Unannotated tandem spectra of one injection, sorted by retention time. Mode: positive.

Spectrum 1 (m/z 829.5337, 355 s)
#Ion m/z,I(rel)
829.533,100

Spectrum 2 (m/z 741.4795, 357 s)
#Ion m/z,I(rel)
741.479,100

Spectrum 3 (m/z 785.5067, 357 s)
#Ion m/z,I(rel)
783.196,1
785.506,100

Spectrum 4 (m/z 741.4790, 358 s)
#Ion m/z,I(rel)
299.052,1
359.019,1
741.479,100

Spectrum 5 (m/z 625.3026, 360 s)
#Ion m/z,I(rel)
477.985,4
533.252,4
540.004,13
551.265,4
558.015,4
622.029,100
623.032,25
625.303,21

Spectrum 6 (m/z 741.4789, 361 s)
#Ion m/z,I(rel)
299.050,1
741.479,100

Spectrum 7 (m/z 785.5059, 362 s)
#Ion m/z,I(rel)
594.403,1
629.128,1
782.193,1
783.194,1
785.506,100

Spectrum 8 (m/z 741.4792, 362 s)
#Ion m/z,I(rel)
299.050,1
741.479,100

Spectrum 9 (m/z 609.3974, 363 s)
#Ion m/z,I(rel)
509.268,1
565.156,22
566.160,7
567.154,8
568.155,2
583.167,8
584.171,3
585.164,3
609.398,100

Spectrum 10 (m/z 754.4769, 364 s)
#Ion m/z,I(rel)
95.053,5
165.141,12
183.153,37
184.157,6
219.193,7
247.226,15
275.222,25
276.227,5
293.235,11
302.147,62
303.151,9
344.287,7
362.295,16
412.227,29
413.230,7
466.275,9
576.389,44
577.393,15
594.400,100
595.404,43
596.406,9
754.477,14

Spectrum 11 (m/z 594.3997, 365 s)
#Ion m/z,I(rel)
155.083,6
183.152,5
247.228,7
275.222,7
293.237,11
302.148,35
303.151,7
362.296,13
468.122,12
482.141,12
495.114,5
495.147,10
496.158,11
497.163,28
498.161,9
551.176,20
552.182,4
568.143,22
569.188,100
570.190,27
571.186,18
594.400,24

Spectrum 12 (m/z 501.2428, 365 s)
#Ion m/z,I(rel)
144.075,8
145.076,4
197.112,5
201.107,5
211.129,9
236.132,100
237.136,12
271.193,6
293.174,5
299.186,5
321.170,57
322.175,12
339.182,6
353.197,14
381.195,78
382.199,23
413.222,6
441.217,18
442.226,6
484.398,12
497.818,7
498.319,10

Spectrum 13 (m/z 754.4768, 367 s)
#Ion m/z,I(rel)
594.401,7
751.520,100
752.523,51

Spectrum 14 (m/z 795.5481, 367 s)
#Ion m/z,I(rel)
380.162,1
634.392,5
635.395,2
795.548,100

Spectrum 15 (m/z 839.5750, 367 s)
#Ion m/z,I(rel)
839.574,100

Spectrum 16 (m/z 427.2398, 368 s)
#Ion m/z,I(rel)
93.038,30
119.055,33
121.072,29
133.073,23
145.077,36
147.092,40
159.092,23
163.088,71
173.111,28
177.105,38
183.095,32
187.125,24
199.128,33
201.142,26
225.146,28
229.142,33
285.208,66
307.191,48
308.200,26
367.217,100
424.379,59
425.210,41

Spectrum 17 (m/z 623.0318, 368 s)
#Ion m/z,I(rel)
278.270,5
289.929,6
331.943,10
351.951,9
393.962,17
395.960,4
413.971,13
415.965,13
455.982,17
457.978,5
475.990,18
477.985,30
540.004,88
541.007,11
558.014,30
623.032,100

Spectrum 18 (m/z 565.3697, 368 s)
#Ion m/z,I(rel)
105.038,7
133.058,1
155.044,2
186.068,1
199.078,1
225.110,1
289.149,1
381.327,1
533.250,1
533.338,2
533.840,1
551.233,1
562.112,4
562.369,6
562.489,1
562.874,2
563.110,7
563.226,1
563.360,12
563.465,1
563.860,7
565.370,100

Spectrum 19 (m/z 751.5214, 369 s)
#Ion m/z,I(rel)
751.521,100

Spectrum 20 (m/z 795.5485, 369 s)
#Ion m/z,I(rel)
380.160,1
616.385,1
634.393,5
635.394,1
795.549,100

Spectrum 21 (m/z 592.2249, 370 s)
#Ion m/z,I(rel)
105.038,5
124.082,4
125.092,6
138.102,15
152.119,8
154.986,7
250.238,15
254.063,9
266.270,14
278.270,26
279.272,6
280.283,10
293.294,7
355.066,4
420.207,18
569.193,4
589.427,100
590.431,37

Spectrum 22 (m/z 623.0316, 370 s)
#Ion m/z,I(rel)
138.101,5
250.237,5
266.269,5
269.922,5
278.271,11
289.928,5
331.944,10
351.950,6
393.964,16
413.970,11
415.967,11
420.206,8
455.982,18
475.989,19
477.985,31
540.004,82
541.005,8
558.016,26
619.440,55
620.443,84
621.447,20
623.032,100

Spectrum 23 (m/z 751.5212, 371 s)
#Ion m/z,I(rel)
184.050,1
748.501,1
749.386,1
751.521,100

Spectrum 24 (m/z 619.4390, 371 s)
#Ion m/z,I(rel)
393.963,1
455.982,1
475.989,1
477.986,2
540.005,4
558.016,1
617.239,6
619.440,100

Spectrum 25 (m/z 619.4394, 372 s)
#Ion m/z,I(rel)
393.963,1
455.982,1
475.989,1
477.986,1
540.004,3
558.016,1
617.239,2
619.440,100

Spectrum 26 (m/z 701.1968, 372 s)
#Ion m/z,I(rel)
509.128,5
541.156,6
614.187,100
615.190,42
616.184,59
617.187,25
618.183,24
619.186,5
641.174,6
669.170,5

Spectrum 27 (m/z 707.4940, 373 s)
#Ion m/z,I(rel)
513.126,6
545.152,6
616.187,4
617.186,39
618.184,100
619.186,36
620.187,8
645.172,6
673.166,5
707.495,12

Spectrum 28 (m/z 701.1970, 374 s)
#Ion m/z,I(rel)
509.129,6
541.156,6
614.187,100
615.189,41
616.185,59
617.187,25
618.184,24
619.187,5
641.174,6
669.170,5

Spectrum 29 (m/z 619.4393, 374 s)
#Ion m/z,I(rel)
289.930,1
331.944,2
351.952,2
353.947,1
393.964,5
413.970,3
415.965,3
455.983,4
457.978,1
475.990,4
477.985,9
478.980,1
540.004,21
541.006,2
558.015,8
617.239,1
619.439,100

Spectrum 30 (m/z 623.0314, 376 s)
#Ion m/z,I(rel)
289.929,5
331.943,8
341.170,4
351.952,6
393.963,19
413.971,11
415.966,12
455.984,16
457.979,5
475.990,18
477.985,31
540.005,83
541.006,8
558.015,25
606.270,7
619.439,21
620.443,30
621.447,8
623.031,100

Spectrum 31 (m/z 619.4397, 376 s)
#Ion m/z,I(rel)
287.935,3
289.929,4
331.941,7
351.951,4
373.957,3
393.963,16
413.970,9
415.966,10
455.982,13
457.979,4
475.991,15
477.985,27
540.004,70
541.007,6
558.016,22
619.440,100

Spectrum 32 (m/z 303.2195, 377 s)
#Ion m/z,I(rel)
79.019,25
81.035,36
91.021,62
93.037,59
95.053,57
105.040,86
107.055,58
109.071,30
119.056,76
121.073,73
131.059,47
133.074,100
135.090,43
145.075,64
147.092,100
149.071,27
149.106,22
159.093,32
161.109,63
173.110,23
175.125,42
303.219,58

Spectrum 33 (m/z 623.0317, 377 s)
#Ion m/z,I(rel)
289.929,4
331.943,9
351.951,9
373.955,4
393.963,18
413.970,11
415.966,10
455.983,14
457.977,6
475.990,18
477.986,35
478.982,4
540.004,82
541.009,9
558.015,26
619.441,24
620.443,34
621.446,10
623.032,100

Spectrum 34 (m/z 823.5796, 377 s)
#Ion m/z,I(rel)
89.026,1
203.084,1
341.165,1
519.254,1
820.555,1
821.539,1
823.580,100

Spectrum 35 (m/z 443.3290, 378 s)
#Ion m/z,I(rel)
84.993,1
95.053,1
105.036,1
121.073,1
133.061,1
146.035,2
147.042,1
159.066,5
167.035,2
188.051,5
189.054,1
303.172,2
323.190,2
324.192,1
341.010,1
383.211,3
384.238,2
410.340,1
440.327,6
441.249,1
441.326,3
443.328,100

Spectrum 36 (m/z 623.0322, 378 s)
#Ion m/z,I(rel)
269.922,4
289.930,7
331.943,10
333.939,4
351.950,6
353.946,4
393.962,19
395.961,4
413.972,11
415.966,12
455.983,16
457.980,5
475.990,17
477.985,33
540.004,87
541.004,8
558.015,29
619.439,47
620.443,59
621.445,17
623.032,100

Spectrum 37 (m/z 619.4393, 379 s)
#Ion m/z,I(rel)
289.930,3
331.944,5
351.950,4
353.946,3
373.956,2
393.963,9
413.971,6
415.967,5
455.982,9
457.976,2
475.990,10
477.986,17
540.004,47
541.006,4
558.015,14
619.439,100

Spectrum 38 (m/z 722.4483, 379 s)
#Ion m/z,I(rel)
155.043,3
176.046,6
252.105,6
303.172,1
308.134,1
437.283,9
438.287,3
562.370,26
563.372,8
564.377,2
619.163,1
722.448,100

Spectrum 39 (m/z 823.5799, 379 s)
#Ion m/z,I(rel)
134.070,1
184.052,1
317.169,1
549.267,1
820.471,1
820.604,1
821.483,1
821.545,1
823.580,100

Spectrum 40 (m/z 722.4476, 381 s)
#Ion m/z,I(rel)
176.047,7
252.106,8
267.149,5
285.160,9
303.172,26
304.176,3
321.183,4
437.282,12
495.368,4
562.370,31
563.373,9
565.156,4
567.151,3
597.185,20
598.187,8
599.181,13
600.185,4
601.182,4
619.167,5
688.476,5
689.481,3
722.449,100

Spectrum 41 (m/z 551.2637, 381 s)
#Ion m/z,I(rel)
285.161,2
323.184,7
437.224,2
447.339,6
460.222,9
461.223,3
463.240,2
463.335,35
464.339,9
465.349,2
479.237,2
507.274,2
510.262,5
511.262,2
523.263,6
533.255,21
534.257,8
548.351,7
548.856,5
549.245,4
549.354,3
551.264,100

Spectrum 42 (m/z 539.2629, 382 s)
#Ion m/z,I(rel)
303.172,2
437.193,2
451.208,4
452.212,1
466.230,2
477.264,2
495.271,3
496.275,2
509.253,4
510.225,3
521.252,2
537.247,31
539.263,100

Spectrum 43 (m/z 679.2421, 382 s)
#Ion m/z,I(rel)
547.232,5
548.234,3
560.203,6
561.209,4
562.218,2
574.285,2
587.190,3
588.200,38
589.206,18
590.209,4
592.195,20
593.201,8
601.203,2
619.223,7
620.226,4
647.211,3
664.315,4
677.483,2
679.242,100

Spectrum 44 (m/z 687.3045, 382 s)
#Ion m/z,I(rel)
539.143,13
554.168,13
586.278,32
587.281,13
593.153,49
594.159,14
595.151,28
596.153,12
597.150,20
598.154,100
599.159,39
600.154,46
601.154,25
602.152,31
611.162,33
612.167,15
613.161,21
613.266,29
614.271,18
615.161,15
685.201,28
687.304,82

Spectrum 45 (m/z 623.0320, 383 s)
#Ion m/z,I(rel)
287.934,4
289.930,4
290.914,4
331.944,9
351.951,6
353.946,4
393.964,17
413.970,10
415.966,10
455.984,14
457.978,4
475.989,19
477.985,27
540.004,78
541.006,9
558.016,26
623.032,100

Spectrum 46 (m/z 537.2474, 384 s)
#Ion m/z,I(rel)
355.062,1
371.043,1
409.231,2
421.198,2
435.211,2
436.218,2
437.228,4
438.233,2
449.192,3
450.194,2
451.210,1
481.254,2
495.276,1
501.073,2
502.078,1
503.071,1
508.213,2
509.253,21
510.253,7
511.260,1
535.235,1
537.247,100

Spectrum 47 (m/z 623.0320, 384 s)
#Ion m/z,I(rel)
289.930,4
331.944,9
351.950,6
393.963,16
413.970,10
415.966,10
455.982,15
457.976,4
475.989,18
477.985,31
478.983,4
540.005,77
541.006,10
550.255,5
558.015,25
623.033,100

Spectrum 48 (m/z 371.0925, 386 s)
#Ion m/z,I(rel)
73.011,19
91.025,7
149.020,9
167.032,9
169.012,6
250.953,6
265.005,6
266.985,51
267.985,10
268.964,28
269.965,8
281.037,17
283.017,13
284.996,100
285.997,20
286.994,12
299.049,44
300.050,8
301.049,8
303.008,9
355.060,10

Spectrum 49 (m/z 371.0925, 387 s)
#Ion m/z,I(rel)
73.011,31
91.023,9
147.043,7
149.020,9
167.033,17
169.012,11
225.024,8
250.951,8
266.985,78
267.989,18
268.966,50
269.966,10
281.036,29
283.017,21
284.997,100
285.996,28
286.997,12
299.050,52
300.050,19
301.044,10
303.011,13
355.063,11

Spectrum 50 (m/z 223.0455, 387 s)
#Ion m/z,I(rel)
73.011,8
150.999,7
190.982,68
191.984,7
192.981,6
207.013,85
208.013,12
208.993,100
209.994,6
210.990,8

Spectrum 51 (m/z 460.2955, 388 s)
#Ion m/z,I(rel)
149.019,6
167.032,8
207.013,14
223.046,67
224.047,8
225.026,63
226.025,5
227.005,4
266.984,5
281.037,34
282.037,5
284.996,16
297.071,8
299.049,100
300.051,15
355.062,20
356.059,5
460.295,67

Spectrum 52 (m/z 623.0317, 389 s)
#Ion m/z,I(rel)
287.934,4
289.930,4
331.943,10
351.950,6
393.963,17
395.960,4
413.971,10
415.966,12
455.983,13
457.980,5
475.990,18
477.985,30
540.004,87
541.007,9
558.015,27
623.032,100

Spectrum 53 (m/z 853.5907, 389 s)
#Ion m/z,I(rel)
853.591,100

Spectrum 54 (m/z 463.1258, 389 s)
#Ion m/z,I(rel)
149.019,7
167.032,7
207.013,23
208.014,5
223.045,59
224.046,14
225.025,95
226.027,19
227.021,12
266.986,7
281.038,37
282.038,12
283.018,9
284.996,12
297.070,6
299.049,100
300.050,33
301.047,18
355.061,11
356.060,5
460.296,8
460.800,5

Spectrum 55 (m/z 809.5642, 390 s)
#Ion m/z,I(rel)
809.564,100

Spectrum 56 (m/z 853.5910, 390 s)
#Ion m/z,I(rel)
184.053,1
299.182,1
851.598,1
853.590,100

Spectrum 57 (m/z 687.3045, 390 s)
#Ion m/z,I(rel)
527.265,5
541.278,5
553.243,28
554.246,11
563.229,9
564.229,5
569.271,7
585.268,4
595.256,7
596.257,5
599.285,13
600.294,100
601.297,37
602.298,7
623.250,39
624.253,18
627.281,9
655.276,14
656.279,5
684.352,5
687.304,59

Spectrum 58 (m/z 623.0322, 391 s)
#Ion m/z,I(rel)
331.944,8
351.952,6
393.963,18
413.971,11
415.965,10
455.983,13
457.979,4
475.989,17
477.985,29
494.263,4
521.251,4
540.004,82
541.005,8
552.272,8
558.015,27
565.245,7
565.278,6
566.250,4
581.276,35
582.279,11
607.256,4
623.032,100

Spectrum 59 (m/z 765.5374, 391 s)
#Ion m/z,I(rel)
659.452,1
660.455,1
765.537,100

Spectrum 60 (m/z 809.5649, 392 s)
#Ion m/z,I(rel)
299.184,1
333.177,1
629.440,1
703.483,1
719.506,1
721.528,1
743.454,1
806.558,1
806.583,1
807.455,2
807.537,1
809.564,100

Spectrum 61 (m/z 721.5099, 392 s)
#Ion m/z,I(rel)
618.184,1
721.510,100

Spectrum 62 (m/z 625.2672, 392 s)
#Ion m/z,I(rel)
477.985,5
540.003,14
558.016,5
581.276,4
622.029,100
623.032,26
625.269,5

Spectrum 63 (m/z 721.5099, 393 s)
#Ion m/z,I(rel)
721.510,100

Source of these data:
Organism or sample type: Rivulariaceae (cyanobacteria)
MS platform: maXis
Study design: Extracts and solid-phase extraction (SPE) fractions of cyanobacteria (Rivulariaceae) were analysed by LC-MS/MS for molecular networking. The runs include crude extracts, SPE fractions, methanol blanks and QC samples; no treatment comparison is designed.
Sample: method: C18 reversed phase LC-MS/MS, maXis Q-TOF, ESI
Dataset: Cyanobacteria extracts and fractions - LC-MSMS
